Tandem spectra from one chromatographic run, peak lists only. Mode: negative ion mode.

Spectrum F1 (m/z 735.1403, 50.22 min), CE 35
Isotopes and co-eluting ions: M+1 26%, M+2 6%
LARGE (over 40%): [647.2360]
MEDIUM (10 to 40%): [691.3217 / 559.4296 / 717.3345 / 705.4494 / 605.3589]
SMALL (up to 10%): [690.6046 / 716.5351 / 563.3074 / 673.4560 / 644.3619 / 615.5018 / 614.8501 / 613.4448 / 687.3550 / 558.4476 / 571.4892 / 471.4493 / 355.3619 / 704.5345 / 551.3105 / 469.2566]

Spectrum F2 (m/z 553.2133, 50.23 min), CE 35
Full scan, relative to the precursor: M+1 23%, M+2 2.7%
LARGE (over 40%): [510.4346]
MEDIUM (10 to 40%): [536.1924 / 511.3311]
SMALL (up to 10%): [494.2409 / 421.3798 / 533.1657 / 474.1141 / 522.1340 / 492.1580 / 399.3663 / 517.7010 / 343.8951 / 432.9581 / 429.3780 / 476.5624 / 416.5104 / 377.4049 / 340.3160 / 331.2382 / 328.1130]

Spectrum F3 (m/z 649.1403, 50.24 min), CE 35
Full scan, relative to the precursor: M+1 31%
LARGE (over 40%): [632.4318 / 487.5721 / 473.7498 / 606.3405 / 590.2184 / 505.2784 / 614.5372 / 560.3776 / 588.3720]
MEDIUM (10 to 40%): [605.3946 / 569.5633 / 450.3177 / 613.8395 / 607.0781 / 506.2742 / 537.0937 / 513.2226 / 608.5559 / 491.4695 / 313.1592 / 525.3101 / 546.0950]

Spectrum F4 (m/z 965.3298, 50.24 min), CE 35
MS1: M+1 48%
LARGE (over 40%): [473.1605 / 921.4586 / 920.3981 / 474.2101]
MEDIUM (10 to 40%): [268.9766 / 270.1398]
SMALL (up to 10%): [446.7980 / 485.5238 / 946.3018 / 817.5236 / 876.2578 / 807.2835 / 933.3483 / 854.5352 / 942.2768 / 947.5209 / 311.8282 / 919.1511 / 309.1730 / 476.4520 / 477.0580 / 843.2834]

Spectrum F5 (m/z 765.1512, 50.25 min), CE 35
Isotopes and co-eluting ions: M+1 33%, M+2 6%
LARGE (over 40%): [678.1331]
MEDIUM (10 to 40%): [677.2334 / 618.2840]
SMALL (up to 10%): [721.5932 / 617.4454 / 722.3810 / 636.2748 / 748.2366 / 747.1168]

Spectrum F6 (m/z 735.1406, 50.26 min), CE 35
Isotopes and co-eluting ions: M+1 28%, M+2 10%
LARGE (over 40%): [647.2028 / 691.3312]
SMALL (up to 10%): [717.5420 / 704.6536 / 673.1638 / 558.9891 / 690.5396 / 716.3626 / 563.3747 / 615.2889 / 605.3696 / 629.7465 / 613.2411 / 614.4168 / 579.2607 / 689.3731 / 719.5777 / 644.5027 / 675.5099 / 554.4188 / 707.2840 / 619.3221]

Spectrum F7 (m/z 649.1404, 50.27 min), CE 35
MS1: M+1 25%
LARGE (over 40%): [632.5739 / 473.3850 / 606.4056 / 608.3853 / 467.5433 / 631.7382 / 506.3824]
MEDIUM (10 to 40%): [640.3969 / 590.1516 / 614.2304 / 474.2032 / 563.5765 / 619.4329 / 451.2318 / 488.4669 / 550.3031 / 623.4050 / 588.3180 / 469.5067 / 489.3607 / 468.3517 / 454.4877]

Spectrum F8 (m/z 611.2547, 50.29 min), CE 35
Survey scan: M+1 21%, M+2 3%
LARGE (over 40%): [468.3096 / 510.3267]
MEDIUM (10 to 40%): [469.2689 / 467.3290 / 511.3251 / 550.2725 / 509.3091]
SMALL (up to 10%): [551.3257 / 436.1387 / 552.1943]

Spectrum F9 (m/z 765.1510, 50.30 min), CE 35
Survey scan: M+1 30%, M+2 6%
LARGE (over 40%): [677.1448]
MEDIUM (10 to 40%): [617.2642]
SMALL (up to 10%): [635.2504 / 721.0351]

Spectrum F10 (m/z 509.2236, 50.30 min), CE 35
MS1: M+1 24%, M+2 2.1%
LARGE (over 40%): [467.3735 / 405.3633 / 449.2643 / 329.1299]
MEDIUM (10 to 40%): [491.3748 / 223.0612 / 465.4314 / 291.1772 / 423.3007 / 241.2484 / 174.9587]
SMALL (up to 10%): [387.1409 / 490.4683 / 285.2918 / 447.4332 / 463.2619 / 473.2887 / 391.1525 / 337.1787 / 267.2252 / 311.1838 / 331.1432]

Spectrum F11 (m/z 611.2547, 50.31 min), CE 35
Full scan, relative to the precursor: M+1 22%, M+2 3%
LARGE (over 40%): [468.3144 / 510.4022 / 469.4017]
MEDIUM (10 to 40%): [467.3313 / 511.3096 / 509.4869]
SMALL (up to 10%): [550.5095 / 551.4053 / 549.6746 / 436.2276 / 457.4118]

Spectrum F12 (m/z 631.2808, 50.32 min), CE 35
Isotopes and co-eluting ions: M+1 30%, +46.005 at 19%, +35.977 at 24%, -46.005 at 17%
LARGE (over 40%): [612.6074 / 613.5120 / 587.1577 / 585.4365 / 587.7734]
MEDIUM (10 to 40%): [616.2063 / 462.4169 / 563.2859 / 512.1797 / 311.0302 / 472.3984 / 407.3848 / 571.2255 / 300.2867 / 460.4315 / 551.3950 / 306.3207 / 488.2669 / 418.0909 / 455.4496 / 568.4166 / 543.5179]

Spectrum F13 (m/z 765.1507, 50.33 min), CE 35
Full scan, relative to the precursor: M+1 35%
LARGE (over 40%): [677.1106]
MEDIUM (10 to 40%): [617.2053]
SMALL (up to 10%): [721.0508 / 635.2901 / 575.2557 / 720.3228]

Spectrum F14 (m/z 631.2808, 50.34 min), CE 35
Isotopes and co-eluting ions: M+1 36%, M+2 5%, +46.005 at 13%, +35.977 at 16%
LARGE (over 40%): [587.2710 / 613.3572 / 251.2756 / 311.1911 / 563.4092 / 471.4874]
MEDIUM (10 to 40%): [529.3754 / 569.2441 / 589.5755 / 299.1812 / 571.1673 / 321.1432 / 527.4454 / 545.0035 / 612.2294 / 525.6841 / 413.6693 / 445.3422 / 499.0355 / 572.3605 / 584.3942 / 399.3869]

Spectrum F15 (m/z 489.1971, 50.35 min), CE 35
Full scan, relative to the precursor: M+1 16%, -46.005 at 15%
LARGE (over 40%): [285.1407 / 443.1766]
MEDIUM (10 to 40%): [367.1900 / 284.3240 / 327.2890]
SMALL (up to 10%): [471.3772 / 245.1126 / 428.7635 / 381.1826 / 461.4905 / 470.3238 / 311.3307 / 162.9466 / 331.1957 / 409.4203 / 401.2930 / 180.9920 / 337.3869 / 407.3964 / 253.1430 / 307.1262 / 391.3269]

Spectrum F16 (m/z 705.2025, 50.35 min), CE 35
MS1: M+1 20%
LARGE (over 40%): [545.2424 / 563.3471]
MEDIUM (10 to 40%): [269.1447]
SMALL (up to 10%): [435.3207 / 687.4271 / 585.3881 / 431.3176 / 293.1201]

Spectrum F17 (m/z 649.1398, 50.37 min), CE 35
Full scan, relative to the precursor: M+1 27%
LARGE (over 40%): [632.3809 / 475.4147 / 607.4084 / 633.3200 / 615.4933]
MEDIUM (10 to 40%): [474.3121 / 606.3847 / 605.2896 / 473.4277 / 589.9425 / 489.0551 / 507.1987 / 472.5064 / 297.9469 / 614.2741 / 509.2442 / 525.1761]
SMALL (up to 10%): [519.3960 / 416.9966 / 457.4357 / 499.9056 / 461.5594]

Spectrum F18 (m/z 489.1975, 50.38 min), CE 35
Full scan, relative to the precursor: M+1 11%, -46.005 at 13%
LARGE (over 40%): [443.1950]
MEDIUM (10 to 40%): [285.1284 / 367.1585]
SMALL (up to 10%): [327.3321 / 471.2551 / 309.1754 / 284.3033 / 163.0210 / 268.9996 / 245.0478 / 445.1964 / 325.2437 / 409.2326 / 429.1811 / 407.3045 / 457.2289 / 211.2031 / 342.2260 / 353.3497 / 461.5447 / 453.5418 / 245.9206]

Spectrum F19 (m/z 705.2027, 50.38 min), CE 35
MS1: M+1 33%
LARGE (over 40%): [545.3007 / 563.3101]
MEDIUM (10 to 40%): [269.0941]
SMALL (up to 10%): [435.2966 / 585.2813 / 431.2010 / 687.2534 / 311.1023 / 661.2801]

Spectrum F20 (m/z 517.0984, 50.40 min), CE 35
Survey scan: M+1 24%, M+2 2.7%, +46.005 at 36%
LARGE (over 40%): [431.1988 / 473.5499 / 384.8803 / 499.2686 / 379.3580 / 471.3008]
MEDIUM (10 to 40%): [337.4059 / 355.2568 / 472.3806 / 381.3651 / 269.1360 / 339.0060 / 291.1597 / 219.2076 / 407.0098 / 275.0673 / 438.3770 / 345.2117 / 314.0725 / 480.2805 / 489.0146 / 487.4119]

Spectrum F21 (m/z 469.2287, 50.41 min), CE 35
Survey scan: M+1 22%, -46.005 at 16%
LARGE (over 40%): [423.2582]
SMALL (up to 10%): [451.2960 / 325.1860]

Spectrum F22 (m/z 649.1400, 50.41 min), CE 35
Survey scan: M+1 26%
LARGE (over 40%): [632.4681 / 475.4175]
MEDIUM (10 to 40%): [633.3777 / 590.2276 / 588.1336 / 474.3939 / 519.4588 / 607.5507 / 489.3837 / 614.3972 / 591.0517 / 621.3167 / 313.3574]
SMALL (up to 10%): [606.2676 / 389.4380 / 425.2172 / 482.4374 / 506.4337 / 536.5974 / 493.4688 / 417.9658 / 507.3137]

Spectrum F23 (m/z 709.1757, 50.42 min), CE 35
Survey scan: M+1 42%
LARGE (over 40%): [545.2181]
MEDIUM (10 to 40%): [563.2530]
SMALL (up to 10%): [691.4459 / 269.1845 / 649.5098 / 589.2171]

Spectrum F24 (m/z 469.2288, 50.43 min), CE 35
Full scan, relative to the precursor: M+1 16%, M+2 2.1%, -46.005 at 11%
LARGE (over 40%): [423.2756]
SMALL (up to 10%): [325.1520 / 451.2793 / 450.2650]

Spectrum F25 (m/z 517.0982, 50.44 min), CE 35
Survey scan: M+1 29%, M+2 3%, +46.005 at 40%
LARGE (over 40%): [499.4275 / 502.0580 / 487.3799 / 284.9016]
MEDIUM (10 to 40%): [486.1237 / 473.4514 / 472.3090 / 173.0092 / 313.1514 / 407.6893 / 480.5469 / 372.2974 / 455.1998 / 269.2599 / 357.1099 / 311.0789 / 397.2051 / 309.1201 / 470.0627 / 429.3997 / 352.1265]
SMALL (up to 10%): [259.0402]

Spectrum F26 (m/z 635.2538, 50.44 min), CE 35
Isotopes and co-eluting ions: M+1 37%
LARGE (over 40%): [491.3246 / 533.2952]
MEDIUM (10 to 40%): [299.1097 / 573.3947]
SMALL (up to 10%): [575.2048 / 284.1420 / 593.2985 / 617.3198 / 616.3007 / 306.1453 / 473.3736 / 459.3417 / 341.2263]

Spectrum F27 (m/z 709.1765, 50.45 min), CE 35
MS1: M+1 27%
LARGE (over 40%): [545.2193]
MEDIUM (10 to 40%): [563.2538]
SMALL (up to 10%): [691.2695 / 269.1383 / 649.3783 / 589.1645]

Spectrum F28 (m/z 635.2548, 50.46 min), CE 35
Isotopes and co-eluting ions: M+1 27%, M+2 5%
LARGE (over 40%): [491.2952 / 533.3848]
MEDIUM (10 to 40%): [299.1545 / 573.3322]
SMALL (up to 10%): [575.2802 / 593.3113 / 284.1124 / 617.3269 / 616.2642 / 306.2048 / 341.1700 / 473.1750 / 459.0656 / 599.4177]

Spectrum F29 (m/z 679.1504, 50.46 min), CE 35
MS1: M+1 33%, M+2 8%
LARGE (over 40%): [635.3667 / 634.4709]
MEDIUM (10 to 40%): [661.5139 / 503.3520 / 618.3556]
SMALL (up to 10%): [646.4073 / 619.2949 / 660.4522 / 649.4288 / 636.4125 / 637.2422 / 577.2672 / 633.1454 / 628.3187 / 341.3602 / 647.5209 / 607.5662 / 617.5052]

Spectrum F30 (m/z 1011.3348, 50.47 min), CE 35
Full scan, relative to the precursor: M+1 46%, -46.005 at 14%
LARGE (over 40%): [966.3884 / 493.4884]
MEDIUM (10 to 40%): [835.5632 / 494.2252 / 492.8846 / 967.3440 / 693.4532 / 577.4153]
SMALL (up to 10%): [993.5087 / 991.8853 / 867.5812 / 516.1257 / 948.4841 / 719.5709 / 623.1583 / 473.2518 / 627.3296 / 517.4668 / 491.2872 / 922.4911 / 992.6156 / 936.3640]

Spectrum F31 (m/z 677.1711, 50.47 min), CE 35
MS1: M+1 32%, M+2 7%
LARGE (over 40%): [633.2094 / 644.2523]
MEDIUM (10 to 40%): [617.3328 / 635.2781 / 600.3777 / 645.3127 / 299.0824]
SMALL (up to 10%): [575.0550 / 659.3286 / 335.1695 / 597.8784 / 658.4587 / 601.4781 / 627.2632 / 615.6516 / 585.3859 / 591.4042 / 599.5120 / 485.1100 / 520.2637 / 284.0863 / 361.0947]

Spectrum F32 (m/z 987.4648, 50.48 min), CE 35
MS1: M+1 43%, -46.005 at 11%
LARGE (over 40%): [493.3642 / 943.4775]
MEDIUM (10 to 40%): [969.3945]
SMALL (up to 10%): [942.3539 / 957.6136 / 811.4403 / 593.5323 / 899.4376 / 924.4031 / 806.5731 / 545.0388 / 627.2564 / 901.3424 / 494.3633 / 860.1492 / 672.1383 / 504.3512 / 964.7968 / 767.5590 / 955.5613 / 477.4653 / 823.2366]

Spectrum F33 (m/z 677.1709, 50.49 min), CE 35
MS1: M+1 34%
LARGE (over 40%): [633.2392]
MEDIUM (10 to 40%): [644.2924 / 617.1929 / 600.2698 / 645.2739 / 635.2015]
SMALL (up to 10%): [659.3851 / 575.2163 / 299.1040 / 601.3721 / 591.3989 / 633.8531]

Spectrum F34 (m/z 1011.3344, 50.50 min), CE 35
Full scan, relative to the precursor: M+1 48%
LARGE (over 40%): [493.3508 / 966.3376]
MEDIUM (10 to 40%): [835.4697 / 693.3881 / 516.1507 / 473.2148]
SMALL (up to 10%): [494.3829 / 515.2094 / 577.3506 / 517.4266 / 979.1168 / 967.5442 / 951.0947 / 641.6184 / 581.6404 / 587.2141 / 415.2930 / 836.5587 / 924.8468 / 749.3246 / 953.0148 / 962.2249]

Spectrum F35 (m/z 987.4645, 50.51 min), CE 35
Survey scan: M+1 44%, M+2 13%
LARGE (over 40%): [493.3809]
MEDIUM (10 to 40%): [943.3699]
SMALL (up to 10%): [901.4841 / 968.5625 / 810.8159 / 686.2468 / 492.7106 / 957.7109 / 952.1172 / 801.9924 / 630.7458 / 898.3850 / 640.1529 / 525.2541 / 562.9589 / 606.3303 / 969.6761 / 869.6917 / 882.1224 / 944.2833 / 779.7024 / 765.4529]

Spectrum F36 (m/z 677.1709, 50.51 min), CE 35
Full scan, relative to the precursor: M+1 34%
LARGE (over 40%): [634.2567 / 661.5258 / 635.2595 / 503.3206]
MEDIUM (10 to 40%): [618.2572 / 619.3155 / 646.2844 / 649.4787 / 660.4135 / 617.3160]
SMALL (up to 10%): [636.3551 / 643.4404 / 647.4404 / 637.3294 / 599.4555 / 602.5637 / 659.3112 / 573.6438 / 363.2980 / 523.4019 / 633.0727 / 561.6603]

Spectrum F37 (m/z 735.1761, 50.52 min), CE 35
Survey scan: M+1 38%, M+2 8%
LARGE (over 40%): [691.1451]
MEDIUM (10 to 40%): [673.3195 / 647.1965]
SMALL (up to 10%): [547.2955 / 587.3599 / 672.6013 / 717.3582 / 615.1363 / 689.5002 / 559.3394 / 661.2852 / 605.5540]

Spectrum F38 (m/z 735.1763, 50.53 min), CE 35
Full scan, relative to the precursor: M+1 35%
LARGE (over 40%): [691.1979]
MEDIUM (10 to 40%): [673.3084 / 647.2283]
SMALL (up to 10%): [547.2664 / 559.3677 / 590.4212 / 587.3069 / 660.9171 / 717.3058 / 615.5771 / 614.9037 / 716.2935]

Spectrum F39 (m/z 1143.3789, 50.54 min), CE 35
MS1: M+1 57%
LARGE (over 40%): [1125.4121 / 929.2390 / 966.6083 / 1055.5590]
MEDIUM (10 to 40%): [419.4434 / 511.3527 / 595.5167 / 482.3473 / 1106.9525 / 639.7328 / 627.3412 / 1039.7935 / 596.6006 / 458.4638 / 967.3513]
SMALL (up to 10%): [1011.3083]

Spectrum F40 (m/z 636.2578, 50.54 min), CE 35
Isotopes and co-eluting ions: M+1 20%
LARGE (over 40%): [491.3340 / 533.3116 / 492.3617]
MEDIUM (10 to 40%): [534.3687]
SMALL (up to 10%): [573.3481 / 574.3040 / 299.0820 / 575.2233 / 300.1765 / 617.2328 / 618.4355 / 459.3140 / 576.3069 / 284.1512]

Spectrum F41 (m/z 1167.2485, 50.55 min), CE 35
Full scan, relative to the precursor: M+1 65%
LARGE (over 40%): [1023.3470 / 896.3118 / 990.5532 / 352.1828]
MEDIUM (10 to 40%): [979.5388 / 976.5563 / 529.3752 / 1104.0969 / 1106.9609 / 787.3511 / 1122.8534 / 1029.4618 / 630.4019 / 700.4333 / 992.0962 / 1123.5848]
SMALL (up to 10%): [655.7140 / 1149.2920 / 1148.5085 / 1101.5801 / 859.6715 / 892.2667]

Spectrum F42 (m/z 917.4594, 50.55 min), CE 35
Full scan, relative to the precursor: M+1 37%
LARGE (over 40%): [873.1805 / 721.3170]
MEDIUM (10 to 40%): [430.9708 / 900.7165 / 750.9341 / 623.9521 / 899.4593]
SMALL (up to 10%): [518.8593 / 284.1761 / 299.1904 / 599.4538 / 547.2965 / 739.3679 / 563.5787 / 644.9942 / 869.4567 / 821.1561 / 761.0394 / 791.2451 / 527.2489 / 781.0776 / 851.3434]

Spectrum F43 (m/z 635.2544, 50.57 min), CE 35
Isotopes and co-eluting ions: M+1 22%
LARGE (over 40%): [491.3181 / 533.2990 / 492.2997]
MEDIUM (10 to 40%): [534.3032 / 573.3010]
SMALL (up to 10%): [574.3420 / 299.2241 / 575.3188 / 459.1509 / 576.3345 / 300.2368 / 617.3606]

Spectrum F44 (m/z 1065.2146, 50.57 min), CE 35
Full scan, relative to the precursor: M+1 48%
LARGE (over 40%): [979.2819 / 889.5421 / 563.5275 / 1021.1765]
MEDIUM (10 to 40%): [1047.3452 / 1046.4508 / 431.4266 / 727.3104 / 473.4637 / 637.4777 / 449.3882 / 595.7790 / 382.3271 / 709.2747 / 1048.1016 / 991.5251 / 577.5597 / 799.3501 / 519.1234]
SMALL (up to 10%): [919.3350 / 593.3971 / 808.3517]

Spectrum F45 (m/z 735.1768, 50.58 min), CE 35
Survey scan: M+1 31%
LARGE (over 40%): [692.3503 / 691.4712]
MEDIUM (10 to 40%): [717.5837 / 674.0884 / 718.5837 / 559.6337]
SMALL (up to 10%): [648.1882 / 547.1714 / 591.3419 / 597.3422 / 645.3589 / 656.0948 / 721.2550 / 398.4602 / 650.3139 / 531.3544 / 548.3032 / 610.2951 / 713.8659 / 649.2823 / 560.3840 / 522.1223]

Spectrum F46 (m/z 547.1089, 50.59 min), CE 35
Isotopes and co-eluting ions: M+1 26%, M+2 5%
LARGE (over 40%): [414.1807 / 415.3154]
MEDIUM (10 to 40%): [529.1924 / 271.0864 / 472.4406 / 483.2554 / 533.2614 / 467.3054 / 501.1572 / 269.2426 / 486.3580 / 484.3063 / 383.4505 / 445.5458]
SMALL (up to 10%): [301.3227 / 367.0352 / 270.1538 / 501.8351 / 327.0554 / 184.9734 / 191.2216 / 443.3864]

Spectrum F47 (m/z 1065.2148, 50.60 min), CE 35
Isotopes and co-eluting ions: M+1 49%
LARGE (over 40%): [889.4578 / 827.6273 / 1047.5566 / 1017.8350 / 674.9583 / 449.8532]
MEDIUM (10 to 40%): [501.4363 / 943.3571 / 709.5447 / 1037.4072 / 771.3206 / 1001.6675 / 979.5996 / 506.2781 / 727.5699 / 926.1501 / 886.6475 / 1048.9033 / 903.5284 / 661.7169 / 535.3434 / 1003.1450]

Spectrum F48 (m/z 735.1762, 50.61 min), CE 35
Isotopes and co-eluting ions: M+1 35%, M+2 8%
LARGE (over 40%): [692.3107]
MEDIUM (10 to 40%): [674.0662 / 691.6141 / 559.1885 / 717.9001]
SMALL (up to 10%): [547.6391 / 648.3577 / 615.3423 / 650.3366 / 699.5005 / 560.2341 / 307.2559 / 564.3887 / 546.1738 / 606.4100 / 690.3616 / 389.1690 / 563.3057 / 551.2792 / 383.4225 / 591.7908 / 705.8270]

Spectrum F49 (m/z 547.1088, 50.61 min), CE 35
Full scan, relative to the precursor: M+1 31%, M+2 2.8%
LARGE (over 40%): [414.4317 / 415.3744 / 270.1237]
MEDIUM (10 to 40%): [269.2175 / 384.0849 / 400.0762 / 396.2868 / 449.1721 / 528.4145 / 413.3790 / 501.2856 / 271.1683 / 503.5244 / 482.8244 / 502.5582]
SMALL (up to 10%): [429.0705 / 483.6950 / 445.4179 / 443.2397 / 324.1069 / 459.4889 / 500.4258]

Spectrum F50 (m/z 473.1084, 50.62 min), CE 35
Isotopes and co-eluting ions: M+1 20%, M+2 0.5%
LARGE (over 40%): [269.0882]
MEDIUM (10 to 40%): [413.1833 / 268.0898 / 270.0685]
SMALL (up to 10%): [414.1996 / 311.0842 / 312.1165 / 283.2137]

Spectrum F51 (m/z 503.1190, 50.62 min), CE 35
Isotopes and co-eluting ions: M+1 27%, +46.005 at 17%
LARGE (over 40%): [488.1746]
MEDIUM (10 to 40%): [299.1492]
SMALL (up to 10%): [298.1165 / 489.2187 / 284.0853 / 283.0715 / 341.1620 / 297.3288]

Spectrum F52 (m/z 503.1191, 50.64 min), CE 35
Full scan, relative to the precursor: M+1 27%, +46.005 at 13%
LARGE (over 40%): [488.1988]
MEDIUM (10 to 40%): [299.1472]
SMALL (up to 10%): [298.1434 / 284.0451 / 489.1819 / 341.1843 / 283.0891 / 297.0972 / 313.1307 / 443.2833 / 371.2161]

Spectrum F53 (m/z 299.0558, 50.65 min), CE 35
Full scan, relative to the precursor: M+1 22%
LARGE (over 40%): [284.0333]

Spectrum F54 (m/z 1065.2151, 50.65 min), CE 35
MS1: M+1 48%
LARGE (over 40%): [1047.4298 / 1004.3481 / 771.2242 / 1048.4436 / 1005.3560 / 563.1980 / 581.6025 / 652.3425]
MEDIUM (10 to 40%): [1043.9993 / 979.3054 / 751.5487 / 873.3904 / 450.5064 / 429.4370 / 463.2360 / 890.2870 / 980.2924 / 618.1156 / 889.4003 / 932.7087 / 386.8817 / 747.3749]

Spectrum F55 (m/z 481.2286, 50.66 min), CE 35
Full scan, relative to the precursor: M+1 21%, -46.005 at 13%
LARGE (over 40%): [435.2876]
SMALL (up to 10%): [463.3205 / 305.3108 / 421.2077 / 175.0055 / 161.1369 / 445.4206 / 363.4306 / 419.3990]

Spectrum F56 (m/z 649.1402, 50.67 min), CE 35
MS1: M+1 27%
LARGE (over 40%): [616.2852 / 605.2027 / 630.3282]
MEDIUM (10 to 40%): [631.3223 / 617.3517 / 473.4656 / 472.3610 / 618.3859 / 587.6710]
SMALL (up to 10%): [572.2385 / 471.4885 / 586.4441 / 573.3396 / 598.3943 / 613.3864 / 521.2767 / 554.3262 / 607.3614 / 589.5064 / 543.2969 / 588.5449 / 542.0861]

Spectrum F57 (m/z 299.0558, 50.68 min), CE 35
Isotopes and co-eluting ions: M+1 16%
LARGE (over 40%): [284.0399]

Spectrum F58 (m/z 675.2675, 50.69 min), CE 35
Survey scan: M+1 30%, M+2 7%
LARGE (over 40%): [643.3656 / 599.3780]
SMALL (up to 10%): [631.3358 / 557.3282]

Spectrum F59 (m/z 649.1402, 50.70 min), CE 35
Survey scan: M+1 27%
LARGE (over 40%): [616.2870 / 630.1816 / 473.4012 / 617.3187]
MEDIUM (10 to 40%): [631.2120 / 472.3941 / 618.4490 / 615.5900 / 613.2560 / 572.3623 / 605.2983 / 573.3314]
SMALL (up to 10%): [589.2168 / 598.4065 / 588.4747 / 521.4197 / 542.5053 / 471.4782 / 619.2059 / 522.2822 / 553.2933 / 575.3804]

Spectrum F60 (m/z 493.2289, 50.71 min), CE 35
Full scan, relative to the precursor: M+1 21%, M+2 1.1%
LARGE (over 40%): [447.3703 / 475.3637]
MEDIUM (10 to 40%): [317.1584 / 433.3155 / 457.4596]
SMALL (up to 10%): [449.1034 / 175.0143 / 161.0296 / 431.3251 / 413.3932 / 446.2156 / 375.3088 / 474.3092 / 417.0111 / 197.0748 / 460.2066 / 364.2639 / 249.2758 / 370.3082 / 301.1255 / 251.1045 / 389.8247]

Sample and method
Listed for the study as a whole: Petroselinum crispum, blank sample
Mass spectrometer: LTQ-FT (Thermo Fisher Scientific)
Run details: cultivar: Paramount; organism: Petroselinum crispum; tissue: shoot; treatment: cultivation shelf grown
Title: LC-MS analysis of parsley
